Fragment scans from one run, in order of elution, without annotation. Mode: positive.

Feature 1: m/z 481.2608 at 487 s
{"mz_array": [172.101,192.908,227.033,232.926,248.060,248.900,264.864,266.909,305.321,334.922,377.816,384.215,394.791,395.285,402.307,408.844,441.119,481.262], "intensity_array": [13,10,10,11,10,16,11,14,12,10,11,11,11,11,10,14,12,100]}

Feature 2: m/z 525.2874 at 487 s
{"mz_array": [114.967,151.007,172.093,177.164,187.035,187.094,230.047,230.889,248.895,259.988,329.166,336.816,355.814,392.732,399.847,477.240,495.077,525.287], "intensity_array": [9,9,10,11,8,9,9,11,9,10,9,10,8,8,9,12,9,100]}

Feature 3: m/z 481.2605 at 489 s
{"mz_array": [186.917,192.915,204.935,207.942,214.916,230.887,232.927,248.893,266.911,323.350,349.751,358.873,358.959,371.013,391.713,428.801,428.999,481.261], "intensity_array": [9,10,11,10,39,12,27,19,10,11,10,11,11,10,9,11,9,100]}

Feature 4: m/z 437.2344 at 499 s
{"mz_array": [130.937,157.121,159.005,182.010,188.916,213.904,232.924,255.886,266.924,284.687,312.080,324.947,330.174,340.908,347.928,363.986,394.223,437.234], "intensity_array": [13,13,14,13,14,13,17,14,13,17,16,19,21,13,16,13,13,100]}

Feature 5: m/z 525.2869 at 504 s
{"mz_array": [111.094,143.999,156.956,173.087,189.109,208.157,214.916,218.910,268.037,286.935,295.189,329.080,363.171,365.345,404.403,434.799,503.138,525.288], "intensity_array": [12,10,10,10,10,11,17,10,10,10,17,11,10,12,11,10,10,100]}

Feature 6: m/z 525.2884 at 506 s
{"mz_array": [162.919,250.942,313.363,334.980,338.837,340.970,343.743,343.798,354.986,378.961,395.096,403.157,415.710,416.237,422.796,426.899,484.437,525.289], "intensity_array": [10,10,10,10,12,11,13,10,12,10,11,11,10,14,13,12,11,100]}

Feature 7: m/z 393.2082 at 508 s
{"mz_array": [140.921,147.078,149.022,173.008,231.981,266.165,267.081,268.075,285.083,301.910,305.819,307.140,327.155,329.086,338.409,372.852,380.817,393.208], "intensity_array": [14,19,17,14,19,15,19,15,29,15,14,16,29,18,16,16,15,100]}

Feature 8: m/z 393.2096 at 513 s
{"mz_array": [110.068,143.001,157.078,168.066,179.021,211.003,214.960,233.099,246.884,298.370,309.152,311.063,311.165,325.144,329.082,347.184,348.195,393.208], "intensity_array": [15,12,12,11,13,17,14,13,13,12,18,15,14,16,16,23,13,100]}

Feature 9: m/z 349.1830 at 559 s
{"mz_array": [115.980,144.926,158.081,161.019,209.000,212.140,231.095,236.878,238.073,265.064,267.076,275.884,278.107,285.089,290.881,310.019,328.032,349.185], "intensity_array": [10,9,9,9,9,10,10,9,9,14,13,9,9,30,9,10,9,100]}

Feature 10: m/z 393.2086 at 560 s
{"mz_array": [149.022,163.018,165.014,206.106,258.091,267.079,281.071,286.850,309.148,311.165,327.157,329.174,330.177,330.795,337.693,347.188,353.157,393.211], "intensity_array": [9,7,8,5,6,11,5,5,10,9,5,18,6,5,5,10,5,100]}

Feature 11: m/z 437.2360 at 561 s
{"mz_array": [110.097,139.099,182.171,191.946,219.878,221.946,228.128,231.016,278.940,297.910,303.003,328.163,351.172,362.293,381.256,413.076,415.050,437.235], "intensity_array": [9,9,9,9,9,8,9,9,9,12,11,9,10,9,10,9,10,100]}

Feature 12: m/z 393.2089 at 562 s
{"mz_array": [130.088,149.021,155.022,172.981,205.071,251.075,267.077,285.092,285.127,295.102,307.138,309.948,327.160,329.074,329.177,347.185,348.172,393.210], "intensity_array": [7,11,7,8,9,9,8,10,6,7,9,7,8,6,23,10,7,100]}

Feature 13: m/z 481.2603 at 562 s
{"mz_array": [134.971,172.096,202.895,215.879,225.168,264.895,283.109,290.884,302.176,308.854,314.684,346.146,364.418,373.651,380.290,409.910,474.798,481.263], "intensity_array": [8,9,9,7,8,8,8,8,8,8,7,8,10,8,9,7,8,100]}

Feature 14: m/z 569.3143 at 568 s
{"mz_array": [167.042,173.092,197.128,290.908,355.398,361.102,387.972,418.987,420.025,429.349,431.844,432.704,441.957,446.763,456.861,458.405,534.158,569.315], "intensity_array": [3,3,5,3,3,3,3,3,3,3,3,3,3,4,3,3,3,100]}

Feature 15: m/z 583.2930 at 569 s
{"mz_array": [158.081,199.072,202.857,203.100,263.151,271.166,290.857,305.030,360.346,388.184,442.024,442.810,477.531,490.497,491.026,510.531,525.269,583.294], "intensity_array": [11,11,11,11,12,11,12,11,11,11,13,14,11,12,12,18,17,100]}

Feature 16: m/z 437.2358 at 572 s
{"mz_array": [132.971,172.097,186.100,212.095,220.043,230.150,240.123,247.000,269.092,272.107,305.878,319.931,320.902,343.846,367.837,408.740,413.214,437.238], "intensity_array": [12,32,13,12,13,15,11,13,12,11,12,13,12,17,17,14,12,100]}

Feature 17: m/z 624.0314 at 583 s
{"mz_array": [100.078,105.909,125.991,167.999,389.109,393.972,411.984,413.982,419.846,437.431,455.986,457.984,477.988,540.006,541.004,558.020,622.030,622.115], "intensity_array": [3,3,4,4,3,4,4,5,3,3,3,3,5,19,4,7,100,3]}

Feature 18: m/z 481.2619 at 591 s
{"mz_array": [99.058,116.068,117.081,154.891,167.155,177.127,211.142,246.958,273.999,310.908,314.081,358.270,361.067,390.840,393.024,397.993,465.467,481.260], "intensity_array": [9,9,9,10,10,9,10,9,10,10,10,9,9,10,9,10,11,100]}

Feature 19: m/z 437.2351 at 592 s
{"mz_array": [110.072,113.072,130.088,159.090,172.097,176.916,190.128,255.190,261.825,286.093,295.062,322.061,343.397,376.983,381.372,384.925,405.123,437.235], "intensity_array": [12,11,21,11,13,12,11,12,11,15,11,13,13,16,11,12,13,100]}

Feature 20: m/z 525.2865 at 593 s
{"mz_array": [158.086,160.107,172.095,194.993,200.103,242.208,249.114,316.934,343.117,349.049,395.250,401.973,402.148,435.757,454.274,455.945,472.152,525.285], "intensity_array": [8,8,19,8,7,8,7,7,8,8,7,8,8,7,9,9,8,100]}

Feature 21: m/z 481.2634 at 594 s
{"mz_array": [136.068,150.056,172.094,245.067,255.084,263.126,284.921,316.026,329.135,339.650,358.380,368.708,431.713,454.499,456.259,463.044,473.751,481.261], "intensity_array": [7,10,9,9,9,11,8,9,8,8,10,8,8,9,8,8,8,100]}

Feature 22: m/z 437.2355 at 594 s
{"mz_array": [150.056,158.990,179.093,191.022,208.100,243.179,257.089,264.110,281.081,295.196,336.919,352.974,370.887,377.188,384.262,399.792,421.832,437.237], "intensity_array": [14,14,11,21,12,12,12,12,12,12,14,13,13,12,14,12,12,100]}

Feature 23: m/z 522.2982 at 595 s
{"mz_array": [156.984,234.869,237.966,242.214,249.120,252.981,267.078,271.111,309.145,319.001,332.001,364.037,367.129,368.170,369.002,371.952,452.467,502.835], "intensity_array": [69,65,65,96,100,72,71,72,74,64,68,62,62,65,62,66,64,62]}

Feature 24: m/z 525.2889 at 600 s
{"mz_array": [120.083,127.054,132.983,173.092,203.117,204.059,211.145,249.126,295.195,311.020,315.113,320.116,337.715,340.211,377.199,397.815,441.807,525.285], "intensity_array": [12,8,7,7,8,7,7,10,10,8,7,11,8,7,7,8,7,100]}

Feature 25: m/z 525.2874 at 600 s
{"mz_array": [136.063,172.097,174.909,216.107,219.118,244.094,261.982,296.248,306.953,331.213,337.287,403.229,404.959,417.191,426.261,467.163,523.282,525.286], "intensity_array": [18,16,9,11,11,9,10,10,10,9,9,9,9,10,9,10,9,100]}

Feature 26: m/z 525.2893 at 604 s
{"mz_array": [167.145,195.099,213.090,227.117,229.110,240.031,254.102,255.114,299.164,313.170,330.066,331.183,337.207,405.152,466.047,482.968,522.331,525.289], "intensity_array": [11,9,9,14,12,9,10,9,10,10,10,10,9,10,10,9,10,100]}

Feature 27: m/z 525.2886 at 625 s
{"mz_array": [116.072,149.074,167.017,266.935,273.146,286.962,298.233,318.893,325.097,329.232,339.859,342.915,356.216,385.694,389.294,497.962,523.685,525.289], "intensity_array": [11,10,10,9,12,10,10,16,10,10,10,10,10,10,9,10,11,100]}

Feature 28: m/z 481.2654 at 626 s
{"mz_array": [120.989,155.010,160.022,172.095,197.072,245.852,253.048,254.100,274.977,279.010,314.088,320.070,341.767,352.944,396.916,430.825,454.829,481.261], "intensity_array": [7,7,7,19,9,8,7,12,7,8,9,6,8,7,8,7,7,100]}

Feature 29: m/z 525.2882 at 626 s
{"mz_array": [136.060,137.053,156.954,161.135,172.097,184.894,219.025,220.070,242.055,252.132,293.913,297.194,313.061,336.234,367.937,378.977,382.682,525.287], "intensity_array": [12,7,7,7,11,10,8,8,8,7,7,7,7,7,8,9,8,100]}

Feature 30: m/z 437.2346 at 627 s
{"mz_array": [130.088,164.937,184.038,231.098,252.874,292.106,309.107,315.167,321.192,353.038,353.206,356.970,370.198,371.369,377.269,381.112,391.957,437.235], "intensity_array": [10,10,10,8,9,8,8,7,8,7,8,7,7,10,8,9,7,100]}

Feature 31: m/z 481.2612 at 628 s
{"mz_array": [123.013,155.087,184.893,205.915,222.996,223.109,249.107,254.098,261.108,276.839,283.099,293.188,310.092,315.189,344.142,411.228,425.835,481.264], "intensity_array": [8,7,7,7,7,7,7,14,6,8,9,7,7,7,8,7,9,100]}

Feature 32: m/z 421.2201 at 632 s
{"mz_array": [97.100,106.036,107.087,107.961,136.063,158.079,160.092,169.057,191.105,212.247,213.215,219.007,249.811,308.914,321.151,406.786,419.271,421.220], "intensity_array": [10,8,10,8,9,10,8,8,8,8,10,9,8,9,11,9,11,100]}

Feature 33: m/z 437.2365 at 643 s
{"mz_array": [70.883,130.083,147.076,182.037,184.887,267.146,267.230,287.120,374.174,378.281,389.331,390.334,394.263,399.182,435.219,435.264,435.306,437.237], "intensity_array": [8,10,8,9,8,13,10,8,8,9,8,8,9,9,13,8,11,100]}

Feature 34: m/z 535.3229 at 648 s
{"mz_array": [101.043,104.054,172.097,183.062,184.863,213.110,219.174,233.151,238.162,254.092,308.201,342.230,342.344,395.234,421.281,425.826,494.750,535.320], "intensity_array": [9,11,11,10,10,8,8,8,8,11,10,9,11,9,9,11,10,100]}

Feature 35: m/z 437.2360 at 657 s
{"mz_array": [179.101,183.103,184.889,185.186,193.077,203.118,213.108,214.174,215.100,252.874,287.278,353.210,384.317,393.269,395.195,420.001,435.272,437.238], "intensity_array": [8,8,20,7,8,7,8,7,7,12,7,8,8,8,8,7,9,100]}

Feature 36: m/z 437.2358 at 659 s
{"mz_array": [126.030,136.110,145.098,158.064,172.168,179.163,184.888,185.893,205.166,222.110,240.076,261.128,267.107,268.117,330.185,338.282,375.753,437.237], "intensity_array": [7,6,6,5,6,6,9,6,5,6,5,5,7,5,5,6,7,100]}

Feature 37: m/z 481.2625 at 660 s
{"mz_array": [147.124,149.025,151.114,172.096,184.887,185.156,193.141,210.058,297.242,330.055,342.875,376.343,381.307,420.303,455.084,461.427,463.823,481.263], "intensity_array": [6,5,6,11,5,5,5,7,5,6,5,5,6,6,5,5,5,100]}

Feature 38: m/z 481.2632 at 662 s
{"mz_array": [162.909,178.089,178.992,181.120,184.891,224.104,243.141,284.810,304.260,308.236,343.216,387.287,396.780,463.445,478.957,479.241,479.327,481.260], "intensity_array": [8,10,8,9,15,8,11,9,10,13,8,10,8,10,9,9,9,100]}

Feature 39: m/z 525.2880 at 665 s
{"mz_array": [111.113,121.100,158.970,161.931,162.906,184.889,250.893,252.876,252.915,291.237,301.054,327.234,372.208,383.183,444.808,522.605,523.355,525.287], "intensity_array": [7,8,7,7,7,29,7,7,7,7,7,7,7,9,7,9,9,100]}

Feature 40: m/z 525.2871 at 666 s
{"mz_array": [184.889,184.912,240.882,252.880,254.112,276.142,285.069,320.859,375.360,385.192,427.884,477.854,508.997,518.807,523.351,523.416,523.676,525.291], "intensity_array": [36,9,9,14,9,8,9,10,9,8,8,9,9,10,9,9,9,100]}

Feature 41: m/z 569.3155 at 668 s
{"mz_array": [123.141,136.137,158.965,172.124,182.896,226.953,233.115,294.872,330.962,339.244,346.776,415.958,426.143,427.321,518.684,567.299,567.334,569.313], "intensity_array": [15,11,28,10,12,19,13,19,11,12,13,10,11,11,15,10,12,100]}

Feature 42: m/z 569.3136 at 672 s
{"mz_array": [109.062,125.056,130.085,158.079,182.095,184.888,184.923,185.074,185.885,191.030,226.957,284.294,312.329,324.871,360.977,371.250,383.739,569.310], "intensity_array": [10,11,16,18,10,24,12,11,15,10,15,10,14,10,12,13,11,100]}

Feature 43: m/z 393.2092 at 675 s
{"mz_array": [131.001,135.047,139.115,149.023,158.995,163.994,170.997,173.012,182.891,183.146,184.891,199.019,292.130,295.148,303.210,339.211,349.227,393.208], "intensity_array": [13,11,10,36,15,11,10,11,11,13,17,10,13,11,11,10,11,100]}

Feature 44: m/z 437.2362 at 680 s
{"mz_array": [56.039,142.999,154.014,184.886,185.908,199.070,207.203,212.088,226.121,252.873,293.157,334.937,349.201,354.754,358.737,397.205,435.189,437.236], "intensity_array": [7,7,7,10,7,9,7,7,8,13,7,7,8,9,8,7,8,100]}

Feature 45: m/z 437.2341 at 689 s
{"mz_array": [116.971,158.079,184.889,193.055,209.113,280.949,289.712,294.786,295.079,315.022,333.828,348.855,350.874,366.014,371.736,396.852,421.840,437.236], "intensity_array": [11,7,16,8,8,11,8,8,9,8,8,8,8,9,8,8,12,100]}

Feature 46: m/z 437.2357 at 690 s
{"mz_array": [129.970,161.001,162.997,184.887,200.863,206.951,226.910,231.084,239.147,240.085,241.146,254.016,257.076,288.978,348.814,411.800,435.217,437.234], "intensity_array": [12,16,10,20,11,10,10,10,11,10,11,10,11,10,10,10,12,100]}

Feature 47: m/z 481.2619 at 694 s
{"mz_array": [107.965,130.119,141.063,145.000,171.056,172.094,214.052,241.079,254.096,261.114,263.026,272.313,284.820,343.150,351.824,389.854,397.105,481.261], "intensity_array": [9,11,10,10,11,29,10,10,11,9,12,9,10,10,10,9,9,100]}

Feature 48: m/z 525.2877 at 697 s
{"mz_array": [120.987,151.148,164.111,177.053,184.891,203.075,215.062,234.169,236.814,247.060,292.976,341.804,343.158,365.980,434.803,470.986,482.313,525.288], "intensity_array": [9,13,11,9,9,11,9,9,9,10,9,9,12,9,11,9,10,100]}

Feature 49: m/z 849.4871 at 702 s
{"mz_array": [109.098,158.962,161.016,162.009,200.950,283.018,299.257,300.258,301.262,401.243,421.905,457.980,466.458,508.261,607.271,646.671,744.149,762.211], "intensity_array": [10,21,10,12,9,9,100,13,14,10,9,12,12,11,10,10,9,11]}

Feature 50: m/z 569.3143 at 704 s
{"mz_array": [135.986,145.062,151.826,166.875,172.092,174.048,184.888,230.910,230.989,239.166,246.938,261.149,268.111,341.172,404.751,413.265,567.189,569.314], "intensity_array": [10,12,13,10,10,11,10,11,12,11,11,10,10,10,11,10,14,100]}

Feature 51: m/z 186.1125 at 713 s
{"mz_array": [98.962,99.968,100.958,101.061,102.066,114.958,116.972,117.977,118.967,120.963,126.966,128.965,130.054,131.990,136.934,142.957,143.961,162.909], "intensity_array": [45,24,22,11,9,10,100,16,40,13,44,17,9,8,9,10,19,8]}

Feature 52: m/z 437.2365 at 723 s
{"mz_array": [95.052,130.083,144.981,159.948,180.145,246.797,247.091,265.899,279.913,324.907,326.785,328.766,339.848,379.255,379.770,383.778,385.470,437.234], "intensity_array": [10,12,10,12,10,16,12,11,11,11,11,10,10,11,13,11,11,100]}

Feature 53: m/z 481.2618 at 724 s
{"mz_array": [159.971,172.095,198.941,202.877,218.865,246.862,264.872,271.074,271.199,276.152,289.787,310.354,315.856,321.248,335.934,370.807,447.280,481.260], "intensity_array": [11,14,13,12,12,24,24,13,10,12,11,10,14,10,10,11,11,100]}

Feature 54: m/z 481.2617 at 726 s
{"mz_array": [211.147,230.898,256.840,264.870,266.912,282.874,287.816,312.339,359.837,363.731,368.795,377.399,382.829,394.985,409.948,429.971,452.770,481.261], "intensity_array": [10,10,12,10,14,10,13,12,11,12,10,10,11,10,10,12,11,100]}

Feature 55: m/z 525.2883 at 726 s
{"mz_array": [172.092,177.866,218.812,246.869,248.896,273.722,308.871,362.137,363.171,377.917,385.919,394.270,413.290,439.720,443.165,471.866,502.157,525.286], "intensity_array": [13,12,13,13,15,13,12,13,12,12,13,13,12,14,14,12,13,100]}

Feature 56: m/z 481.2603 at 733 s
{"mz_array": [174.899,188.915,214.916,232.928,247.029,248.900,266.912,279.904,299.226,300.372,325.850,347.394,360.143,397.842,441.128,449.255,450.283,481.265], "intensity_array": [11,14,11,25,10,22,12,10,11,11,13,10,11,11,14,11,11,100]}

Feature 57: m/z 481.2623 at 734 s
{"mz_array": [156.889,191.988,198.948,203.180,206.894,214.916,230.886,232.925,252.890,293.899,302.878,331.209,334.886,380.888,420.392,435.852,436.155,481.259], "intensity_array": [16,11,13,12,12,52,22,18,13,12,13,18,12,12,12,12,12,100]}

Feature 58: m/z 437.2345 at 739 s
{"mz_array": [147.078,186.120,214.918,228.065,233.073,279.954,293.194,303.373,343.861,347.139,357.165,357.804,365.995,370.343,414.127,432.204,435.222,437.238], "intensity_array": [10,10,17,9,9,9,11,9,10,14,13,9,9,10,9,11,10,100]}

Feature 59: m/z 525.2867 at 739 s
{"mz_array": [129.104,214.920,222.175,257.083,289.149,334.821,346.987,352.022,360.317,424.842,429.374,446.369,452.395,455.317,476.329,487.930,512.325,525.290], "intensity_array": [10,15,10,9,9,10,10,9,9,10,10,12,10,10,10,10,10,100]}

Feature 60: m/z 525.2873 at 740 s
{"mz_array": [172.096,181.897,188.921,196.066,230.888,232.930,261.121,273.877,376.778,384.254,405.143,443.159,450.211,456.420,495.901,496.207,498.410,525.286], "intensity_array": [20,18,26,17,23,21,23,17,17,20,19,18,17,18,18,17,19,100]}

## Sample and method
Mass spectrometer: maXis
Study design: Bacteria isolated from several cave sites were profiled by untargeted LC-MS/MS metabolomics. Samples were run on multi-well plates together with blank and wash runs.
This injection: run type: blank
Data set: Cave Bacteria Metabolic Profiling
Repository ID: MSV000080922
